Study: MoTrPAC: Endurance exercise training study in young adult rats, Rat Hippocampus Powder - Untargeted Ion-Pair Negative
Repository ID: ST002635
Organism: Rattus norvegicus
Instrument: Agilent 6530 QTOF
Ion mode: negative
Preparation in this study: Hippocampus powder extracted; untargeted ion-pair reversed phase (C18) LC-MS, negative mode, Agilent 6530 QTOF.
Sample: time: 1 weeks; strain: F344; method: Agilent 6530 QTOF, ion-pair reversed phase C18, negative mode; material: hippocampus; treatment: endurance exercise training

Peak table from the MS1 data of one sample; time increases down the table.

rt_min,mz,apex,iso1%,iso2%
8.57,472.086,1.2e3,-,-
8.57,106.581,1.2e3,-,-
8.57,558.067,1.2e3,-,-
8.57,93.768,1.1e3,-,-
8.58,1070.150,4.5e3,-,-
8.58,888.632,4.1e3,41,-
8.58,1074.157,3.1e3,-,-
8.58,896.616,3.0e3,75,-
8.58,885.623,2.8e3,-,-
8.58,62.227,2.3e3,-,-
8.58,63.293,2.2e3,-,-
8.58,103.544,2.1e3,-,-
8.58,1118.083,2.0e3,-,-
8.58,63.374,2.0e3,-,-
8.58,749.038,1.9e3,-,-
8.58,63.535,1.8e3,-,-
8.58,443.986,1.8e3,-,-
8.58,81.990,1.7e3,-,-
8.58,64.584,1.7e3,-,-
8.58,63.615,1.7e3,-,-
8.58,65.234,1.7e3,-,-
8.58,67.032,1.6e3,-,-
8.58,63.506,1.6e3,-,-
8.58,65.151,1.4e3,-,-
8.58,93.863,1.3e3,-,-
8.58,1140.106,1.3e3,-,-
8.58,64.745,1.3e3,-,-
8.58,798.105,1.3e3,-,-
8.58,65.070,1.2e3,-,-
8.58,64.311,1.1e3,-,-
8.60,368.038,3.8e3,-,-
8.60,1160.140,3.5e3,44,-
8.60,794.060,3.5e3,34,-
8.60,900.126,2.9e3,-,-
8.60,738.085,2.4e3,-,-
8.60,1082.140,2.1e3,-,-
8.60,453.016,2.0e3,-,-
8.60,410.054,2.0e3,-,-
8.60,1057.186,1.8e3,-,-
8.60,942.110,1.8e3,-,-
8.60,53.003,1.6e3,-,-
8.60,83.125,1.5e3,-,-
8.60,809.061,1.5e3,-,-
8.60,1092.630,1.4e3,-,-
8.60,466.014,1.4e3,-,-
8.60,56.246,1.4e3,-,-
8.60,93.957,1.3e3,-,-
8.60,54.502,1.3e3,-,-
8.60,518.069,1.2e3,-,-
8.60,778.096,1.1e3,-,-
8.62,731.078,4.4e3,-,-
8.62,1182.123,2.9e3,42,-
8.62,1084.648,2.6e3,-,-
8.62,816.048,2.5e3,33,-
8.62,819.085,2.2e3,-,-
8.62,509.994,1.5e3,-,-
8.62,96.970,1.4e3,-,-
8.62,1087.150,1.4e3,-,-
8.62,499.988,1.2e3,-,-
8.63,606.085,4.6e3,25,-
8.63,1100.118,4.4e3,65,32
8.63,532.044,4.3e3,21,-
8.63,915.110,3.6e3,43,-
8.63,1163.105,2.9e3,54,-
8.63,1106.129,2.8e3,44,-
8.63,835.058,2.0e3,-,-
8.63,815.027,1.5e3,-,-
8.63,853.220,1.4e3,-,-
8.65,535.018,3.1e3,-,-
8.65,568.046,3.1e3,-,-
8.65,937.091,2.5e3,35,-
8.65,1185.092,2.1e3,43,25
8.65,617.021,1.8e3,-,-
8.65,1122.100,1.4e3,-,-
8.65,879.037,1.4e3,-,-
8.65,710.121,1.4e3,-,-
8.65,1191.108,1.2e3,-,-
8.65,975.130,1.1e3,-,-
8.67,516.012,3.4e3,-,-
8.67,885.057,2.7e3,-,-
8.67,822.063,1.6e3,-,-
8.67,970.033,1.5e3,-,-
8.67,1096.289,1.3e3,-,-
8.67,920.035,1.3e3,-,-
8.67,690.034,1.3e3,-,-
8.67,611.007,1.2e3,-,-
8.67,653.024,1.1e3,-,-
8.68,614.047,1.7e3,-,-
8.68,600.988,1.7e3,-,-
8.70,1011.309,2.1e3,62,-
8.72,537.994,1.3e3,31,-
8.77,506.157,1.9e3,-,-
8.77,130.944,1.5e3,-,-
8.77,161.913,1.3e3,-,-
8.78,463.011,1.5e3,-,-
8.78,444.026,1.3e3,-,-
8.78,505.001,1.1e3,-,-
8.78,608.099,1.1e3,-,-
8.83,59.014,1.4e3,-,-
8.83,387.025,1.3e3,-,-
8.97,1051.947,4.9e3,23,-
8.97,1062.017,2.3e3,-,-
8.97,805.985,1.5e3,-,-
8.97,675.108,1.4e3,-,-
8.97,966.002,1.2e3,-,-
8.98,328.046,2.4e3,-,-
8.98,528.140,1.7e3,-,-
9.00,677.090,3.7e3,24,-
9.00,962.184,3.6e3,33,-
9.00,984.163,2.1e3,-,-
9.00,734.067,1.7e3,-,-
9.00,996.172,1.4e3,-,-
9.00,1018.140,1.2e3,-,-
9.02,306.076,4.2e3,-,-
9.02,844.358,3.4e3,35,-
9.02,671.079,2.3e3,-,-
9.02,740.086,2.2e3,-,-
9.02,802.311,1.8e3,37,-
9.02,651.096,1.8e3,46,-
9.02,950.191,1.7e3,80,-
9.02,1101.743,1.6e3,-,-
9.02,939.706,1.6e3,-,-
9.02,871.174,1.6e3,-,-
9.02,1118.308,1.4e3,-,-
9.02,733.050,1.3e3,-,-
9.03,948.174,1.5e3,-,-
9.03,607.088,1.3e3,-,-
9.03,445.980,1.1e3,-,-
9.05,928.707,1.1e3,-,-
9.05,918.219,1.1e3,-,-
9.07,261.073,4.0e3,27,-
9.07,652.170,3.1e3,34,-
9.07,275.090,2.6e3,-,-
9.07,482.103,1.2e3,-,-
9.07,909.222,1.2e3,-,-
9.07,1102.741,1.2e3,-,-
9.08,247.057,2.3e3,-,-
9.08,731.102,1.6e3,-,-
9.08,1090.753,1.5e3,84,-
9.08,996.183,1.3e3,-,-
9.08,951.197,1.2e3,-,-
9.10,667.064,4.7e3,-,-
9.10,773.196,2.3e3,36,-
9.10,669.061,2.1e3,-,-
9.10,939.201,2.0e3,-,-
9.10,881.190,1.9e3,48,-
9.10,928.211,1.7e3,-,-
9.10,931.201,1.6e3,-,-
9.10,661.127,1.6e3,-,-
9.10,974.205,1.5e3,-,-
9.10,917.194,1.5e3,-,-
9.10,895.206,1.4e3,-,-
9.10,947.179,1.3e3,-,-
9.12,1007.240,1.7e3,39,40
9.13,395.087,1.2e3,-,-
9.13,903.172,1.2e3,-,-
9.16,485.102,2.7e3,-,-
9.16,397.036,2.5e3,-,-
9.18,1170.202,1.2e3,-,-
9.20,117.020,4.2e3,-,-
9.20,279.010,2.6e3,-,-
9.20,1148.222,1.2e3,51,47
9.21,304.061,2.4e3,-,-
9.21,866.144,2.4e3,44,-
9.21,1033.214,1.8e3,53,-
9.21,564.064,1.5e3,-,-
9.23,844.162,4.2e3,36,-
9.23,1055.198,3.0e3,42,-
9.23,557.092,2.1e3,-,-
9.25,632.100,2.6e3,-,-
9.25,768.127,2.2e3,-,-
9.25,1077.178,2.0e3,51,-
9.25,654.081,1.5e3,-,-
9.25,558.056,1.4e3,-,-
9.25,888.124,1.3e3,50,97
9.25,210.029,1.2e3,-,-
9.26,824.177,4.5e3,38,20
9.26,1057.193,3.9e3,40,-
9.26,236.024,2.9e3,-,-
9.26,1035.213,2.7e3,-,-
9.28,868.139,3.8e3,-,-
9.28,931.135,2.8e3,-,-
9.28,1079.174,2.3e3,-,-
9.28,953.117,1.7e3,-,-
9.28,404.150,1.5e3,-,-
9.30,815.105,4.9e3,-,-
9.30,61.989,4.1e3,-,-
9.30,720.100,3.8e3,-,-
9.30,717.126,2.4e3,-,-
9.30,960.203,1.8e3,62,-
9.30,805.079,1.3e3,-,-
9.30,860.071,1.1e3,81,-
9.31,798.066,4.9e3,35,-
9.31,711.031,4.6e3,-,-
9.31,711.103,1.9e3,-,-
9.31,973.114,1.7e3,-,-
9.31,322.045,1.6e3,-,-
9.31,648.036,1.5e3,-,-
9.31,796.007,1.2e3,-,-
9.31,724.023,1.1e3,-,-
9.33,672.008,4.8e3,-,-
9.33,669.033,2.6e3,21,-
9.33,912.114,2.0e3,35,-
9.33,934.094,1.8e3,-,-
9.33,663.016,1.3e3,-,-
9.35,133.014,3.9e3,-,-
9.35,1197.050,1.9e3,54,-
9.35,1177.199,1.5e3,62,-
9.38,981.084,4.1e3,38,-
9.38,664.972,2.0e3,-,-
9.38,810.169,1.8e3,32,-
9.38,1003.072,1.4e3,-,-
9.38,1020.110,1.2e3,-,-
9.38,800.038,1.1e3,-,-
9.40,823.082,1.8e3,-,-
9.41,643.117,3.6e3,49,-
9.41,778.046,2.0e3,-,-
9.41,1038.083,1.5e3,-,-
9.41,837.045,1.4e3,-,-
9.43,994.117,2.6e3,47,-
9.43,841.058,1.7e3,-,-
9.43,975.114,1.6e3,-,-
9.43,602.038,1.3e3,-,-
9.43,922.079,1.2e3,-,-
9.45,819.072,3.1e3,52,23
9.45,1016.098,1.8e3,53,-
9.45,1096.047,1.7e3,-,-
9.45,732.068,1.4e3,-,-
9.45,890.136,1.4e3,39,-
9.46,931.160,3.0e3,62,-
9.46,742.115,2.7e3,30,-
9.46,953.136,1.9e3,56,30
9.46,88.041,1.5e3,-,-
9.48,847.071,1.2e3,-,-
9.48,284.089,1.2e3,-,-
9.48,477.148,1.2e3,-,-
9.48,522.109,1.1e3,-,-
9.50,1095.043,4.9e3,-,-
9.50,499.129,4.0e3,19,-
9.51,718.141,1.9e3,-,-
9.51,759.112,1.7e3,36,-
9.51,1195.146,1.2e3,-,-
9.51,1176.118,1.2e3,-,-
9.51,546.108,1.1e3,-,-
9.51,405.009,1.1e3,-,-
9.53,1000.109,3.5e3,51,25
9.53,521.106,3.5e3,-,-
9.53,387.043,3.3e3,19,-
9.53,130.051,2.6e3,-,-
9.53,580.057,2.3e3,33,-
9.53,821.051,1.7e3,33,-
9.53,1044.094,1.6e3,46,-
9.53,688.058,1.6e3,-,-
9.53,976.117,1.5e3,44,50
9.53,959.123,1.3e3,40,-
9.53,624.023,1.1e3,-,-
9.53,1020.099,1.1e3,-,-
9.53,935.138,1.1e3,-,-
9.55,1004.117,4.3e3,39,-
9.55,1028.106,3.9e3,39,-
9.55,1026.101,2.0e3,-,-
9.55,740.117,2.0e3,-,-
9.55,1177.155,1.7e3,74,42
9.55,937.148,1.6e3,-,-
9.55,1040.054,1.6e3,-,-
9.55,409.021,1.3e3,-,-
9.55,998.100,1.3e3,-,-
9.55,708.103,1.2e3,52,-
9.55,710.042,1.2e3,-,-
9.55,907.068,1.2e3,71,-
9.56,612.065,2.5e3,36,-
9.56,543.086,1.6e3,-,-
9.56,831.075,1.2e3,-,-
9.58,415.035,3.7e3,-,-
9.58,653.078,3.0e3,30,-
9.58,435.119,1.9e3,42,-
9.58,675.059,1.6e3,-,-
9.58,450.032,1.2e3,-,-
9.58,385.086,1.1e3,-,-
9.60,610.056,2.2e3,-,-
9.60,673.053,1.9e3,-,-
9.60,415.097,1.9e3,-,-
9.60,259.019,1.4e3,-,-
9.60,697.042,1.3e3,-,-
9.60,481.050,1.2e3,-,-
9.61,392.113,2.5e3,-,-
9.61,1147.144,2.1e3,44,-
9.61,1169.126,2.1e3,58,-
9.61,974.103,1.9e3,-,-
9.61,996.088,1.8e3,-,-
9.63,777.076,4.8e3,29,-
9.63,1183.080,3.2e3,36,-
9.63,906.127,1.5e3,-,-
9.63,659.111,1.3e3,56,-
9.63,927.110,1.3e3,74,-
9.63,1191.105,1.3e3,-,-
9.63,905.130,1.3e3,-,-
9.63,497.101,1.1e3,-,-
9.63,949.086,1.1e3,50,-
9.65,834.089,4.1e3,31,-
9.65,1084.091,3.1e3,35,-
9.65,878.052,2.5e3,36,-
9.65,1106.072,2.4e3,48,-
9.65,961.082,1.5e3,-,-
9.65,709.032,1.4e3,-,-
9.65,1155.089,1.4e3,-,-
9.65,275.017,1.4e3,-,-
9.65,832.034,1.2e3,-,-
9.66,788.069,3.9e3,52,33
9.66,665.024,3.4e3,-,-
9.66,856.072,3.0e3,35,-
9.66,810.051,2.5e3,39,-
9.66,639.046,1.6e3,-,-
9.66,662.046,1.5e3,-,-
9.66,1128.055,1.3e3,-,-
9.66,963.150,1.3e3,-,-
9.66,939.107,1.2e3,67,99
9.66,661.027,1.1e3,-,-
9.66,689.050,1.1e3,-,-
9.66,750.001,1.1e3,-,-
9.68,718.041,4.2e3,29,16
9.68,1130.073,3.4e3,36,19
9.68,207.015,3.1e3,-,-
9.68,968.043,2.7e3,-,-
9.68,1067.035,2.0e3,-,-
9.68,547.002,1.9e3,-,-
9.68,990.028,1.8e3,-,-
9.68,138.972,1.4e3,-,-
9.68,591.093,1.4e3,-,-
9.68,762.005,1.4e3,-,-
9.68,917.124,1.2e3,-,-
9.68,661.034,1.2e3,-,-
9.68,984.996,1.2e3,-,-
9.70,1108.094,3.6e3,44,-
9.70,682.128,3.5e3,39,-
9.70,526.996,3.1e3,-,-
9.70,135.030,2.2e3,-,-
9.70,672.020,2.1e3,-,-
9.70,740.025,1.9e3,35,-
9.70,950.990,1.8e3,-,-
9.70,1040.040,1.3e3,56,-
9.70,847.104,1.2e3,-,-
9.70,1012.007,1.2e3,-,-
9.70,1006.031,1.2e3,-,-
9.71,463.999,3.4e3,17,-
9.71,962.069,2.5e3,55,-
9.71,801.078,2.4e3,-,-
9.71,1152.052,1.7e3,-,-
9.73,868.002,4.8e3,35,-
9.73,146.966,2.8e3,-,-
9.73,678.096,2.5e3,26,-
9.73,548.977,2.1e3,-,-
9.73,424.976,2.0e3,-,-
9.73,889.984,1.6e3,-,-
9.75,806.998,1.3e3,-,-
9.76,137.037,1.7e3,-,-
9.76,1168.053,1.1e3,-,-
9.76,1004.990,1.1e3,-,-
9.78,827.047,3.1e3,-,-
9.78,59.015,2.3e3,-,-
9.78,369.275,1.8e3,-,-
9.78,849.026,1.3e3,-,-
9.78,708.144,1.2e3,-,-
9.80,61.989,4.7e3,-,-
9.80,507.140,4.2e3,-,-
9.80,938.004,2.7e3,-,-
9.80,605.109,2.5e3,35,-
9.80,884.001,2.4e3,-,-
9.80,539.985,2.2e3,-,-
9.80,357.088,2.0e3,-,-
9.80,1146.064,1.4e3,65,-
9.80,455.056,1.3e3,-,-
9.80,928.057,1.1e3,-,-
9.80,960.989,1.1e3,-,-
9.81,306.077,2.1e3,-,-
9.81,1017.965,1.2e3,-,-
9.83,696.144,4.4e3,44,-
9.83,806.050,4.0e3,-,-
9.83,882.034,3.7e3,-,-
9.83,1129.120,2.1e3,-,-
9.83,1068.121,1.7e3,-,-
9.83,1180.028,1.6e3,51,-
9.85,1104.047,3.7e3,38,-
9.85,768.101,2.1e3,-,-
9.85,771.077,2.0e3,-,-
9.85,458.940,1.3e3,-,-
9.86,782.013,4.0e3,-,-
9.86,1042.059,2.1e3,-,-
9.86,820.916,1.9e3,-,-
9.86,1169.092,1.7e3,66,-
9.86,1045.138,1.7e3,-,-
9.86,1070.060,1.3e3,-,-
9.86,742.991,1.1e3,-,-
9.86,540.053,1.1e3,-,-
9.86,1135.107,1.1e3,-,-
9.88,436.956,2.8e3,-,-
9.88,1063.948,1.5e3,-,-
9.90,1108.018,2.7e3,-,-
9.91,1081.992,2.7e3,-,-
9.93,1158.929,1.2e3,-,-
